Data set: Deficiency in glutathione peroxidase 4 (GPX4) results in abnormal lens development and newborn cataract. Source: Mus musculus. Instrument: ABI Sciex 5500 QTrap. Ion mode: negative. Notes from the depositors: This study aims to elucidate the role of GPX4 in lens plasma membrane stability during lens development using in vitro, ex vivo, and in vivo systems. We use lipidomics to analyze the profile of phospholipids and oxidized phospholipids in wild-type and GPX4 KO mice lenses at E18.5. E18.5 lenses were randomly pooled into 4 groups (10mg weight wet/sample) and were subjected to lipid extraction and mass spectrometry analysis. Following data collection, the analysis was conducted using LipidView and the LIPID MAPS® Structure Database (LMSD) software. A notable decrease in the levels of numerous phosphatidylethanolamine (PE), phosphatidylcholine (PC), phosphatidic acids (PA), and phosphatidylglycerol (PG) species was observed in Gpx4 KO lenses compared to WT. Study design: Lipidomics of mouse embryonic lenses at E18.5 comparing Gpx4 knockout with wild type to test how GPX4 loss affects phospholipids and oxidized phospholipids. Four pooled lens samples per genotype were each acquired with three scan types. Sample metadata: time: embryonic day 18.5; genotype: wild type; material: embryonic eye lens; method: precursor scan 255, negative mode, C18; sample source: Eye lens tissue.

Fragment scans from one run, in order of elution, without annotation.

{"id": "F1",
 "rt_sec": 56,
 "moz": [322.8,360.0,370.0,379.0,398.9,418.7,716.0],
 "y": [364,364,364,545,1000,273,545]}

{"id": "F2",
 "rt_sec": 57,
 "moz": [357.2,368.4,387.0,399.3,418.9,427.6,473.2],
 "y": [267,200,1000,467,267,533,333]}

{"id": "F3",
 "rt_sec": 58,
 "moz": [302.8,340.8,359.7,397.8,406.0,423.4,509.5,548.0,668.0],
 "y": [1000,654,539,692,154,192,77,692,692]}

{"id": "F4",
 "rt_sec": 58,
 "moz": [337.8,358.9,547.4],
 "y": [294,1000,177]}

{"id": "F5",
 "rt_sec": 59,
 "moz": [301.6,320.9,343.2,358.9,384.0,432.2,453.0,557.6,681.2,785.0],
 "y": [143,493,325,1000,156,104,52,78,91,117]}

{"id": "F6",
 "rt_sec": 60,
 "moz": [339.0,344.6,359.0,378.6,383.3,398.3,406.8,423.8,564.6,584.2],
 "y": [609,261,261,217,609,261,348,1000,261,348]}

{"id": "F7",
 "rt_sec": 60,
 "moz": [358.1,392.0,419.1,425.6,484.2],
 "y": [1000,148,667,185,185]}

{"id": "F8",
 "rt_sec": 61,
 "moz": [314.9,356.5,467.0,805.6],
 "y": [1000,958,625,250]}

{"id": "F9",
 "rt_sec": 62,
 "moz": [322.8,359.0,532.5],
 "y": [355,1000,89]}

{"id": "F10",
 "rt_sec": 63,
 "moz": [302.6,314.8,324.7,358.7,378.5,418.3,491.9,761.2],
 "y": [261,304,130,565,696,130,1000,174]}

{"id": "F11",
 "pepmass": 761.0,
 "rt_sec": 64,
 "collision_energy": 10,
 "moz": [363.0,367.0,450.9,473.0,478.9,536.9,570.9,700.8,740.9,760.9],
 "y": [559,765,510,422,412,686,569,431,480,1000]}

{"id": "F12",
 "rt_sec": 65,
 "moz": [302.6,313.7,322.5,339.5,359.1,385.2,400.6,596.8],
 "y": [250,62,83,83,1000,167,250,167]}

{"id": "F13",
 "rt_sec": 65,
 "moz": [359.5,402.3,489.6,512.0],
 "y": [1000,125,417,875]}

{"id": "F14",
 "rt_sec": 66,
 "moz": [301.6,316.0,322.9,342.5,359.0,400.6,406.3,458.3,537.4,651.4],
 "y": [206,353,412,206,1000,177,529,177,177,147]}

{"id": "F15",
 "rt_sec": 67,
 "moz": [360.0,374.6,391.4,400.7,446.3,582.3],
 "y": [286,428,357,428,214,1000]}

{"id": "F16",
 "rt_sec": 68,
 "moz": [321.2,342.6,358.2,398.8,404.4,445.2,514.4,583.6],
 "y": [508,102,1000,153,169,136,85,102]}

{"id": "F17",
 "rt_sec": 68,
 "moz": [321.7,339.0,359.0,380.0,406.0,445.3,463.1,494.0,510.4,587.2],
 "y": [500,400,1000,267,867,100,400,500,167,267]}

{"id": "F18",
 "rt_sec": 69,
 "moz": [319.4,362.4,378.8,387.2,418.6,427.7,532.0,543.0],
 "y": [120,200,80,540,140,1000,160,560]}

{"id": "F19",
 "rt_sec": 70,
 "moz": [314.4,320.0,330.0,359.5,370.8,397.4,400.8,450.0,512.8,532.7],
 "y": [689,207,310,1000,758,207,517,414,241,103]}

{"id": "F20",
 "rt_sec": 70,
 "moz": [304.7,322.7,338.2,377.5,425.2,500.0,508.0,594.0,626.6,673.2],
 "y": [400,467,1000,267,667,533,533,533,400,1000]}

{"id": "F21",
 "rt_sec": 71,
 "moz": [321.0,339.2,341.7,358.8,367.8,404.0,506.6,703.2],
 "y": [461,231,615,539,1000,923,923,308]}

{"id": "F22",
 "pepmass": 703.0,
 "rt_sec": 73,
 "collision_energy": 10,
 "moz": [414.9,478.9,498.9,519.0,538.9,540.9,642.8,662.9,682.9,702.9],
 "y": [284,306,351,388,306,358,388,470,306,1000]}

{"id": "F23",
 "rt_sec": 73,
 "moz": [340.3,358.3,429.6,443.3,509.0],
 "y": [1000,158,526,737,631]}

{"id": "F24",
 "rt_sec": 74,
 "moz": [314.9,378.3,417.6,467.0,492.7,853.0],
 "y": [235,441,1000,265,176,265]}

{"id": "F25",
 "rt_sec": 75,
 "moz": [304.0,359.2,378.4,397.2,403.0,427.3,446.6,524.3,777.6],
 "y": [216,487,271,216,243,162,1000,81,271]}

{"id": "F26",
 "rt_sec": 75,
 "moz": [338.7,358.0,365.0,399.6,404.9,462.0,471.2,483.0,493.5,532.1],
 "y": [583,583,500,417,250,500,333,500,1000,375]}

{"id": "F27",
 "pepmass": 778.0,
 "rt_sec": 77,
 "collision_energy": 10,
 "moz": [336.3,421.0,435.9,484.0,487.9,593.9,633.8,759.9,777.9,778.2],
 "y": [296,284,247,222,321,259,481,1000,629,271]}

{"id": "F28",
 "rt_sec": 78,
 "moz": [354.5,358.5,398.3,412.6,442.5,461.4,471.5,480.8,500.0,559.7],
 "y": [167,83,125,250,500,500,333,333,1000,125]}

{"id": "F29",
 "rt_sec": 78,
 "moz": [301.5,320.9,336.0,360.8],
 "y": [457,1000,229,257]}

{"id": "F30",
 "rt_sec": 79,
 "moz": [358.7,461.3],
 "y": [1000,333]}

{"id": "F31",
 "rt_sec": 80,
 "moz": [302.7,320.7,334.4,359.0,449.8,491.5,532.7,541.0],
 "y": [786,214,179,893,179,214,1000,286]}

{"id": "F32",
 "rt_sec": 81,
 "moz": [315.8,328.0,362.0,403.8,517.7,531.6,778.3,817.0],
 "y": [391,174,174,174,1000,435,130,652]}

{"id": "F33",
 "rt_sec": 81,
 "moz": [340.5,358.3,402.6,493.5],
 "y": [111,1000,833,1000]}

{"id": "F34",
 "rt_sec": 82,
 "moz": [425.5,429.3,446.7,473.5],
 "y": [333,1000,500,333]}

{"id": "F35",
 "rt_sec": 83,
 "moz": [301.0,321.3,338.5,359.0,371.0,384.0,389.0,403.5,457.6],
 "y": [353,824,353,1000,529,265,441,118,294]}

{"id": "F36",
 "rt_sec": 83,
 "moz": [314.0,342.3,359.0,377.6,422.0,433.4],
 "y": [1000,500,333,556,1000,333]}

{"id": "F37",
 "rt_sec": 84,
 "moz": [319.4,338.8,360.2,382.4,395.5,427.6,456.0,487.5,532.8],
 "y": [263,474,684,526,368,316,211,1000,526]}

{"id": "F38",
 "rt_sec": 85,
 "moz": [321.2,325.7,358.6,384.2,402.6],
 "y": [750,1000,850,800,600]}

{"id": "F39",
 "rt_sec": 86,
 "moz": [322.7,340.1,378.0,398.5,419.8,425.5,500.0,533.4,727.4,934.0],
 "y": [1000,259,333,296,148,296,333,370,185,222]}

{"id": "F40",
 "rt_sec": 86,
 "moz": [301.4,319.6,336.4,358.9,385.2,428.6],
 "y": [238,952,476,905,1000,286]}

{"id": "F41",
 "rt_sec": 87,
 "moz": [302.6,315.6,334.5,358.7,405.2,426.5,475.0,554.3],
 "y": [147,147,59,853,1000,59,265,529]}

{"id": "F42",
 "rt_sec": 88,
 "moz": [341.5,358.7,380.5,391.7,402.9,426.2,470.5,532.5,646.3,701.6],
 "y": [143,857,1000,214,428,571,1000,500,214,714]}

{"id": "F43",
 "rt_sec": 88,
 "moz": [314.4,358.6,371.6],
 "y": [178,1000,643]}

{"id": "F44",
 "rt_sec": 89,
 "moz": [339.6,391.7,434.0,532.3],
 "y": [417,250,333,1000]}

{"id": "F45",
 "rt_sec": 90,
 "moz": [322.1,358.9,425.9,431.5,593.8,600.0,610.0],
 "y": [1000,667,857,95,238,190,1000]}

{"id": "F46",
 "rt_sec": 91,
 "moz": [301.5,342.6,378.1,430.7,513.0],
 "y": [333,1000,611,167,444]}

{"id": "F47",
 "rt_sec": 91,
 "moz": [320.8,338.7,359.0,387.0,398.0,416.9,426.0,501.9,517.7,530.4],
 "y": [267,533,333,800,533,933,1000,933,400,400]}

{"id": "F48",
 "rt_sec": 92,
 "moz": [302.8,380.6,400.7,422.6,634.0],
 "y": [222,1000,333,278,556]}

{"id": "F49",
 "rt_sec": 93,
 "moz": [321.2,358.8,398.5],
 "y": [156,1000,62]}

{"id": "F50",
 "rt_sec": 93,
 "moz": [400.0,425.0],
 "y": [133,1000]}

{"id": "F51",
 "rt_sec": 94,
 "moz": [321.1,357.0,407.2],
 "y": [778,1000,556]}

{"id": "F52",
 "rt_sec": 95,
 "moz": [313.2],
 "y": [1000]}

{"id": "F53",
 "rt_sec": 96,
 "moz": [861.0,885.3],
 "y": [1000,375]}

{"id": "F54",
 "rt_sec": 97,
 "moz": [314.7,359.0,366.1,436.2,543.6],
 "y": [765,235,941,1000,353]}

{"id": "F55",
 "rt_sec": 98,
 "moz": [302.5,344.0,419.0,425.2,458.2],
 "y": [167,750,1000,833,333]}

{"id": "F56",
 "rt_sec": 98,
 "moz": [358.5,378.7,395.4],
 "y": [800,600,1000]}

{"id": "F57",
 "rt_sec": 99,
 "moz": [340.1,390.8,396.3,442.3],
 "y": [381,190,143,1000]}

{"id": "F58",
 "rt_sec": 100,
 "moz": [301.1,322.4,340.0,378.8,387.7,394.8,414.2,525.6],
 "y": [438,208,83,83,1000,83,312,208]}

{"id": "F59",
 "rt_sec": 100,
 "moz": [322.4,359.6,383.5,448.0,713.0],
 "y": [250,1000,200,200,400]}

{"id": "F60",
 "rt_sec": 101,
 "moz": [303.7,402.8,417.0],
 "y": [167,889,1000]}

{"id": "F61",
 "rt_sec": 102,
 "moz": [323.7,339.2,359.4,424.4],
 "y": [300,400,600,1000]}

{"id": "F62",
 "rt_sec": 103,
 "moz": [321.0,358.9,370.0,514.8,658.5],
 "y": [562,1000,500,500,125]}

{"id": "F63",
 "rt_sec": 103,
 "moz": [334.6,341.3,350.0,470.4,530.8],
 "y": [278,778,1000,556,444]}

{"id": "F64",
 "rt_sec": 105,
 "moz": [338.0,358.6,386.6],
 "y": [444,1000,278]}

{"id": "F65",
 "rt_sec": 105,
 "moz": [303.8,334.5,340.9,363.8,398.6,419.0],
 "y": [833,167,1000,583,500,1000]}

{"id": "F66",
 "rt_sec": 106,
 "moz": [359.3,571.0],
 "y": [750,1000]}

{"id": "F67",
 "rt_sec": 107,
 "moz": [302.7,358.0,379.6,387.1,438.0,548.7],
 "y": [86,257,286,1000,257,86]}

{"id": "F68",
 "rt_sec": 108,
 "moz": [314.3,370.0,398.6,513.1],
 "y": [643,286,357,1000]}

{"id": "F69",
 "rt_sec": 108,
 "moz": [338.0,357.2,397.4,406.0,426.5,435.0,531.1,577.2,665.3],
 "y": [438,1000,125,83,375,188,771,312,62]}

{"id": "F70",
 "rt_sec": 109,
 "moz": [301.4,319.2,327.4,359.6,386.4,405.6,430.1,548.0,716.0],
 "y": [162,108,162,1000,648,162,297,216,216]}

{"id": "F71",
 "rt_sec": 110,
 "moz": [318.3,323.7,426.0,532.4],
 "y": [428,1000,286,714]}

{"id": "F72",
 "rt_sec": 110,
 "moz": [321.2,338.6,399.2,421.0,430.6,633.7],
 "y": [543,1000,114,171,343,86]}

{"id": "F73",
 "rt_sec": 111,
 "moz": [304.0,341.0,358.8,383.0,421.3,491.0,532.3,577.3],
 "y": [205,410,461,1000,77,436,308,77]}

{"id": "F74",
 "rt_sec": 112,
 "moz": [305.0,321.1,335.0,358.6,378.5,388.5,431.3,574.3,678.5],
 "y": [391,1000,196,326,348,43,65,130,87]}

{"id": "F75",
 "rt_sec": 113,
 "moz": [322.8,339.0,359.0,386.4,392.7,442.0,507.8],
 "y": [525,200,1000,250,200,100,375]}

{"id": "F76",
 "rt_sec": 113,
 "moz": [318.8,339.5,358.5,390.3,428.0,457.4,463.5,531.5,548.7],
 "y": [278,222,1000,750,333,167,333,111,83]}

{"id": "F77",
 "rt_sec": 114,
 "moz": [319.9,339.1,400.9,419.0,426.5,549.2,561.2],
 "y": [600,340,1000,240,240,160,380]}

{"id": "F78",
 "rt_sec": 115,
 "moz": [321.6,334.1,340.0,353.5,357.6,399.6,406.5,411.4,441.2],
 "y": [333,1000,267,67,333,867,133,167,267]}

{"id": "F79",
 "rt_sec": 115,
 "moz": [317.3,338.6,358.0,378.7,382.5,386.7,405.0,464.0,534.4,808.8],
 "y": [1000,167,133,467,133,900,400,300,167,500]}

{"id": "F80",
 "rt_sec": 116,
 "moz": [302.2,358.1],
 "y": [141,1000]}

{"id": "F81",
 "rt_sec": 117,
 "moz": [321.2,339.0,358.2,487.4,567.1,805.5],
 "y": [444,667,444,278,1000,222]}

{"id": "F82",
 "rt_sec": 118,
 "moz": [302.0,316.5,339.0,358.8,374.5,609.6],
 "y": [242,545,1000,515,61,303]}

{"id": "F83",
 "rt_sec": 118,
 "moz": [323.5,342.4,387.2,399.5,419.0,449.2,455.8],
 "y": [292,417,917,83,1000,333,417]}

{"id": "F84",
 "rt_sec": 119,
 "moz": [342.8,357.6,382.6,418.5,427.5,532.0],
 "y": [286,929,750,1000,71,322]}

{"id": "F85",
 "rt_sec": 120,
 "moz": [304.0,340.5,357.2,388.8,486.3],
 "y": [562,125,250,1000,938]}

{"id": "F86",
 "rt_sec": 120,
 "moz": [314.9,337.4,358.6,369.7,404.8,428.0,451.5,493.0,531.2],
 "y": [759,689,1000,379,896,724,138,138,276]}

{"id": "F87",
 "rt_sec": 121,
 "moz": [342.0,360.4,376.8,398.9,421.7,466.8],
 "y": [1000,500,700,300,700,900]}

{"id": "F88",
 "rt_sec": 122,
 "moz": [341.0,358.4,388.1,446.4,454.0,534.3,558.6],
 "y": [588,177,216,157,78,1000,196]}

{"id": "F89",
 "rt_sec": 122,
 "moz": [301.7,358.9,377.3,386.0,423.0,451.3,467.7,532.1,594.4],
 "y": [214,643,1000,571,286,1000,1000,428,714]}

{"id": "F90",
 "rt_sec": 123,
 "moz": [321.6,338.3,358.9,402.9,418.5,514.8],
 "y": [250,1000,458,333,167,625]}

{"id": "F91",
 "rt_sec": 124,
 "moz": [302.0,344.7,358.6,386.5,399.4,404.2,418.2,423.2,427.0,449.0],
 "y": [1000,600,450,200,300,700,200,400,300,750]}

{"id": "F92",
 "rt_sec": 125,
 "moz": [317.2,333.5,359.6,370.5,401.8,463.7],
 "y": [382,353,294,59,1000,88]}

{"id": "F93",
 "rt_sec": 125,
 "moz": [314.6,319.3,337.2,350.0,358.8,368.0,391.4,398.4,516.8,759.3],
 "y": [304,1000,609,348,435,696,217,261,435,609]}

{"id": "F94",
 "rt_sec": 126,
 "moz": [358.9,378.9,382.5,387.8,421.8,427.9,445.5,532.2,683.3],
 "y": [357,250,71,143,357,214,1000,286,107]}

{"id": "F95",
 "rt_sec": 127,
 "moz": [304.8,318.5,342.3,359.0,512.2],
 "y": [238,381,1000,405,428]}

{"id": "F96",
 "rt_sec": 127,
 "moz": [314.3,322.3,339.2,359.3,376.3,406.3,418.6,614.0,644.0,778.0],
 "y": [64,298,213,596,1000,298,128,85,319,85]}

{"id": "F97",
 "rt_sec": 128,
 "moz": [310.8,314.9,318.8,333.8,366.5,400.0,424.8,591.4],
 "y": [348,304,348,652,174,174,1000,217]}

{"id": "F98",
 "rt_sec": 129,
 "moz": [322.0,323.9,338.2,359.8,402.7,437.2,447.8,490.8],
 "y": [682,818,1000,955,136,364,182,364]}

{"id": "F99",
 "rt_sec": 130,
 "moz": [315.4,333.8,342.8,358.9,369.3,402.0,437.0,466.0,700.0],
 "y": [800,450,1000,350,150,600,750,600,750]}

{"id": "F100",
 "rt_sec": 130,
 "moz": [314.7,320.8,334.5,339.1,355.0,385.0,419.2,483.4],
 "y": [273,500,91,1000,818,364,1000,273]}
